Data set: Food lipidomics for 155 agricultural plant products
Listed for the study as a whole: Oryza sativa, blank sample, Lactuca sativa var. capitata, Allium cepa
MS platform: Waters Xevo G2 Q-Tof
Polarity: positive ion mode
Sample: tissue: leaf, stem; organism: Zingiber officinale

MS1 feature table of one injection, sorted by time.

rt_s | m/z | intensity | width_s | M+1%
18 | 235.1614 | 3.8e2 | 10 | -
20 | 135.1178 | 1.6e3 | 16 | -
20 | 133.0642 | 1.4e3 | 12 | -
20 | 480.2195 | 1.4e3 | 9 | -
20 | 149.0970 | 8.4e2 | 8 | -
20 | 355.1179 | 6.8e2 | 13 | -
20 | 121.1022 | 5.8e2 | 14 | -
20 | 746.2787 | 5.7e2 | 15 | -
20 | 164.0808 | 5.3e2 | 10 | -
20 | 548.1969 | 4.7e2 | 9 | -
20 | 392.2135 | 4.3e2 | 11 | -
20 | 167.0717 | 4.2e2 | 14 | -
20 | 415.1743 | 3.9e2 | 13 | -
22 | 193.0863 | 1.5e3 | 14 | -
22 | 491.2370 | 1.4e3 | 9 | -
22 | 499.1741 | 1.3e3 | 9 | -
22 | 169.1201 | 1.1e3 | 13 | -
22 | 187.1130 | 9.8e2 | 10 | -
22 | 151.0767 | 8.9e2 | 9 | -
22 | 519.2668 | 8.4e2 | 9 | -
22 | 390.1886 | 7.6e2 | 13 | -
22 | 372.1921 | 7.0e2 | 14 | -
22 | 325.1477 | 4.9e2 | 13 | -
22 | 205.1202 | 3.9e2 | 10 | -
24 | 133.1003 | 1.3e3 | 15 | -
24 | 151.1126 | 1.3e3 | 12 | -
24 | 727.2367 | 8.9e2 | 16 | -
24 | 295.1308 | 8.0e2 | 13 | -
24 | 1118.4077 | 7.9e2 | 11 | 33
24 | 343.1895 | 3.7e2 | 21 | -
24 | 335.2197 | 3.6e2 | 9 | -
24 | 136.1197 | 3.2e2 | 9 | -
26 | 449.2370 | 9.1e2 | 13 | -
26 | 213.1450 | 6.2e2 | 12 | -
26 | 147.0443 | 6.1e2 | 16 | -
26 | 497.2561 | 4.5e2 | 8 | -
28 | 123.1172 | 1.0e3 | 9 | -
28 | 371.1136 | 9.5e2 | 14 | -
28 | 423.1760 | 9.2e2 | 8 | -
28 | 147.0808 | 9.2e2 | 16 | -
28 | 170.1261 | 6.6e2 | 15 | -
28 | 271.1655 | 4.1e2 | 6 | -
29 | 177.0538 | 1.6e3 | 19 | -
30 | 248.1749 | 1.4e3 | 15 | -
30 | 195.1022 | 9.9e2 | 10 | -
30 | 215.1654 | 7.6e2 | 10 | -
30 | 287.1603 | 4.6e2 | 14 | -
30 | 325.1891 | 4.6e2 | 12 | -
30 | 346.1059 | 3.7e2 | 7 | -
30 | 1118.4277 | 3.2e2 | 6 | -
32 | 289.1792 | 1.2e3 | 10 | -
32 | 233.1534 | 1.0e3 | 24 | -
32 | 165.0897 | 9.6e2 | 20 | -
32 | 155.1431 | 6.6e2 | 14 | -
32 | 245.1499 | 4.1e2 | 8 | -
32 | 416.2112 | 3.8e2 | 16 | -
32 | 313.1818 | 3.8e2 | 10 | -
32 | 117.0911 | 3.5e2 | 18 | -
32 | 235.1711 | 3.2e2 | 8 | -
33 | 331.1867 | 1.4e3 | 12 | -
33 | 165.0921 | 7.5e2 | 12 | -
33 | 354.2629 | 6.5e2 | 12 | -
33 | 133.1035 | 5.6e2 | 10 | -
33 | 229.1581 | 4.9e2 | 12 | -
36 | 207.1384 | 6.5e2 | 10 | -
37 | 257.1757 | 9.8e2 | 13 | -
37 | 152.0815 | 5.9e2 | 11 | -
37 | 371.2231 | 5.5e2 | 8 | -
37 | 361.2014 | 4.4e2 | 9 | -
37 | 337.2344 | 3.6e2 | 6 | -
39 | 107.0494 | 1.5e3 | 23 | -
39 | 293.2060 | 1.5e3 | 12 | -
39 | 359.1830 | 1.4e3 | 8 | -
39 | 276.1707 | 1.2e3 | 17 | -
39 | 107.0854 | 9.6e2 | 11 | -
39 | 396.2707 | 7.1e2 | 7 | -
39 | 437.1966 | 3.2e2 | 5 | -
40 | 337.2021 | 1.5e3 | 11 | 23
40 | 276.1640 | 1.1e3 | 10 | -
40 | 155.9745 | 6.3e2 | 11 | -
41 | 333.2053 | 1.1e3 | 13 | -
41 | 138.0632 | 8.9e2 | 25 | -
41 | 375.1560 | 5.7e2 | 9 | -
41 | 225.1954 | 4.4e2 | 8 | -
41 | 213.1829 | 3.9e2 | 8 | -
41 | 144.9835 | 3.6e2 | 11 | -
43 | 385.2395 | 1.6e3 | 9 | -
43 | 356.1888 | 6.8e2 | 9 | -
43 | 355.2342 | 6.0e2 | 7 | -
43 | 288.2889 | 4.4e2 | 18 | -
43 | 396.2798 | 4.3e2 | 28 | -
44 | 195.1349 | 1.2e3 | 10 | 21
44 | 179.0608 | 9.0e2 | 7 | -
44 | 397.2546 | 4.0e2 | 8 | -
45 | 177.0507 | 9.5e2 | 7 | -
45 | 294.2053 | 7.7e2 | 12 | -
45 | 382.2540 | 7.5e2 | 7 | -
45 | 149.9310 | 6.9e2 | 23 | -
45 | 352.2554 | 3.4e2 | 13 | -
47 | 276.1670 | 1.6e3 | 11 | -
